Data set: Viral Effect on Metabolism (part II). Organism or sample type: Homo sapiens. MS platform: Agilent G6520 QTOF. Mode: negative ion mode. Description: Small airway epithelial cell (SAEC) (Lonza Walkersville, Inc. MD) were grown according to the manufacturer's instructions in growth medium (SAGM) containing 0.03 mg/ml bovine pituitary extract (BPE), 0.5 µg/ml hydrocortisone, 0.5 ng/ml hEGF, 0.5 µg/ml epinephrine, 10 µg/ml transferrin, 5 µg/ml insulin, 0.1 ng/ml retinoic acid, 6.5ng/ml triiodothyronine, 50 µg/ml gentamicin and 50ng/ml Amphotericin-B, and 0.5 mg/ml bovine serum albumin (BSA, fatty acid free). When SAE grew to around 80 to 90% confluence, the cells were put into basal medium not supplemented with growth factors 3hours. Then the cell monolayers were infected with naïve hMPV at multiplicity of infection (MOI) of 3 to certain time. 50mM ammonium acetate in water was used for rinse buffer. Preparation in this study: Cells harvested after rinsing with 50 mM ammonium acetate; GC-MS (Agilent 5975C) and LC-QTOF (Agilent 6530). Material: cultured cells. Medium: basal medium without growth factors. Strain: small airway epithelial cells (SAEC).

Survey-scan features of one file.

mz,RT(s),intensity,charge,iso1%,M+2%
194.937,281,1.7e3,-,-,-
352.855,281,1.1e3,-,-,-
194.905,281,9.5e2,-,-,-
210.927,282,1.2e3,-,-,-
341.024,283,1.3e3,-,-,-
289.076,283,8.9e2,-,-,-
114.927,283,8.0e2,-,-,-
307.011,284,1.2e3,-,-,-
354.853,284,1.0e3,-,-,-
235.042,284,7.7e2,-,-,-
254.138,285,9.9e2,-,-,-
607.382,285,8.9e2,-,-,-
302.216,285,8.3e2,-,-,-
183.007,286,1.4e3,-,-,-
882.992,286,8.7e2,-,-,-
185.151,286,8.1e2,-,-,-
112.985,287,1.3e3,-,-,-
341.030,287,1.1e3,-,-,-
351.096,288,1.1e3,-,-,-
144.990,288,9.6e2,-,-,-
271.011,288,8.1e2,-,-,-
345.091,289,1.2e3,-,-,-
311.182,290,1.1e3,-,-,-
257.043,290,1.0e3,-,-,-
276.047,290,8.0e2,-,-,-
644.958,291,1.6e3,-,-,-
286.911,292,1.4e3,-,-,-
173.957,292,1.4e3,-,-,-
134.973,292,1.0e3,-,-,-
194.905,293,1.3e3,-,-,-
265.024,293,1.2e3,-,-,-
316.062,293,7.9e2,-,-,-
289.071,294,9.5e2,-,-,-
194.058,295,1.3e3,-,-,-
580.964,295,9.8e2,-,-,-
447.272,295,9.7e2,-,-,-
251.132,296,1.3e3,-,-,-
297.183,296,1.1e3,-,-,-
212.074,296,9.1e2,-,-,-
407.270,296,7.8e2,-,-,-
339.197,297,1.1e3,-,-,-
112.987,297,7.7e2,-,-,-
594.962,298,1.7e3,-,-,-
210.923,298,1.2e3,-,-,-
265.028,299,1.1e3,-,-,-
706.993,299,1.0e3,-,-,-
249.974,299,9.2e2,-,-,-
176.930,300,8.9e2,-,-,-
262.072,301,1.0e3,-,-,-
908.051,301,8.9e2,-,-,-
137.027,301,7.7e2,-,-,-
269.246,302,1.6e3,-,-,-
882.997,302,1.5e3,-,-,-
125.008,302,1.5e3,-,-,-
881.022,302,1.3e3,-,-,-
279.233,302,1.2e3,-,-,-
257.044,302,1.1e3,-,-,-
429.014,302,1.1e3,-,-,-
336.326,302,9.3e2,-,-,-
419.239,302,9.2e2,-,-,-
334.140,302,8.2e2,-,-,-
1174.220,302,8.1e2,-,-,-
254.137,302,7.9e2,-,-,-
248.052,303,1.6e3,-,-,-
311.169,303,1.4e3,-,-,-
234.999,303,1.0e3,-,-,-
447.268,303,9.4e2,-,-,-
630.958,303,7.7e2,-,-,-
210.920,304,1.0e3,-,-,-
244.986,305,8.0e2,-,-,-
220.065,306,1.4e3,-,-,-
327.014,306,1.0e3,-,-,-
156.951,306,9.3e2,-,-,-
276.048,306,8.9e2,-,-,-
299.200,306,7.9e2,-,-,-
233.001,307,1.7e3,-,-,-
265.027,307,1.2e3,-,-,-
365.112,307,8.2e2,-,-,-
318.149,308,1.1e3,-,-,-
205.160,308,9.1e2,-,-,-
205.053,309,1.7e3,-,-,-
119.135,309,1.3e3,-,-,-
192.069,309,1.2e3,-,-,-
257.238,309,7.7e2,-,-,-
127.001,309,7.7e2,-,-,-
165.022,311,1.2e3,-,-,-
291.104,312,1.0e3,-,-,-
694.955,313,1.7e3,-,-,-
344.982,313,1.4e3,-,-,-
341.027,313,1.3e3,-,-,-
269.245,314,1.3e3,-,-,-
480.969,315,1.5e3,-,-,-
185.154,315,1.1e3,-,-,-
432.262,315,8.6e2,-,-,-
416.264,315,8.6e2,-,-,-
305.023,316,1.1e3,-,-,-
1016.983,316,7.7e2,-,-,-
194.055,317,1.1e3,-,-,-
419.240,317,9.9e2,-,-,-
706.999,317,8.6e2,-,-,-
447.273,318,9.8e2,-,-,-
254.138,318,8.2e2,-,-,-
294.985,318,7.7e2,-,-,-
176.929,318,7.6e2,-,-,-
313.183,319,1.1e3,-,-,-
327.016,320,1.3e3,-,-,-
134.973,320,1.2e3,-,-,-
352.855,320,1.1e3,-,-,-
287.099,320,1.0e3,-,-,-
276.051,321,1.0e3,-,-,-
291.098,321,9.7e2,-,-,-
257.048,321,9.3e2,-,-,-
119.976,322,1.3e3,-,-,-
116.996,322,9.4e2,-,-,-
211.063,323,1.7e3,-,-,-
444.971,323,1.6e3,-,-,-
155.947,323,9.8e2,-,-,-
194.059,323,9.7e2,-,-,-
257.237,324,1.1e3,-,-,-
192.904,325,8.0e2,-,-,-
286.042,325,7.7e2,-,-,-
286.912,326,1.0e3,-,-,-
706.993,326,8.9e2,-,-,-
205.161,326,8.3e2,-,-,-
365.110,326,8.1e2,-,-,-
212.072,326,7.6e2,-,-,-
351.093,327,1.1e3,-,-,-
257.044,328,1.2e3,-,-,-
311.171,331,1.1e3,-,-,-
447.269,332,9.2e2,-,-,-
138.020,333,1.5e3,-,-,-
307.013,334,1.5e3,-,-,-
327.014,334,1.4e3,-,-,-
174.956,334,1.3e3,-,-,-
316.062,334,8.5e2,-,-,-
263.100,334,7.8e2,-,-,-
289.074,336,8.8e2,-,-,-
318.150,337,9.8e2,-,-,-
956.966,337,8.1e2,-,-,-
351.091,339,1.1e3,-,-,-
244.984,339,1.0e3,-,-,-
262.074,340,1.5e3,-,-,-
195.044,340,8.7e2,-,-,-
192.902,340,8.0e2,-,-,-
291.101,341,9.9e2,-,-,-
126.952,341,9.5e2,-,-,-
263.106,341,8.6e2,-,-,-
294.984,341,7.6e2,-,-,-
234.999,342,1.0e3,-,-,-
414.252,342,9.5e2,-,-,-
144.990,342,8.7e2,-,-,-
202.054,344,1.6e3,-,-,-
194.984,345,1.2e3,-,-,-
706.992,345,1.0e3,-,-,-
286.046,345,8.6e2,-,-,-
286.912,346,1.3e3,-,-,-
194.055,346,1.1e3,-,-,-
234.050,346,9.4e2,-,-,-
132.996,347,1.4e3,-,-,-
276.052,347,9.6e2,-,-,-
334.143,347,9.0e2,-,-,-
212.075,347,7.5e2,-,-,-
116.998,350,9.7e2,-,-,-
271.015,350,9.6e2,-,-,-
125.006,351,1.7e3,-,-,-
715.974,351,1.4e3,-,-,-
339.197,351,1.4e3,-,-,-
365.263,351,1.4e3,1,28,-
1031.978,351,1.2e3,-,-,-
336.328,351,1.1e3,-,-,-
293.177,351,1.1e3,-,-,-
255.378,351,1.1e3,-,-,-
279.231,351,1.1e3,-,-,-
267.232,351,1.0e3,-,-,-
1148.207,351,1.0e3,-,-,-
691.976,351,9.0e2,-,-,-
137.030,351,8.4e2,-,-,-
116.071,351,7.9e2,-,-,-
1010.026,351,7.8e2,-,-,-
1016.987,351,7.8e2,-,-,-
367.356,351,7.7e2,-,-,-
228.205,351,7.6e2,-,-,-
213.185,352,8.6e2,-,-,-
249.974,352,8.5e2,-,-,-
132.936,353,1.4e3,-,-,-
581.366,353,8.9e2,-,-,-
318.149,353,8.5e2,-,-,-
176.983,354,1.5e3,-,-,-
315.252,354,1.0e3,-,-,-
351.096,354,9.9e2,-,-,-
195.042,354,8.0e2,-,-,-
248.050,355,1.5e3,-,-,-
289.074,355,9.4e2,-,-,-
268.155,355,9.1e2,-,-,-
257.154,355,8.1e2,-,-,-
365.109,357,1.0e3,-,-,-
345.088,358,1.5e3,-,-,-
192.067,359,8.5e2,-,-,-
194.058,360,1.1e3,-,-,-
867.002,361,1.0e3,-,-,-
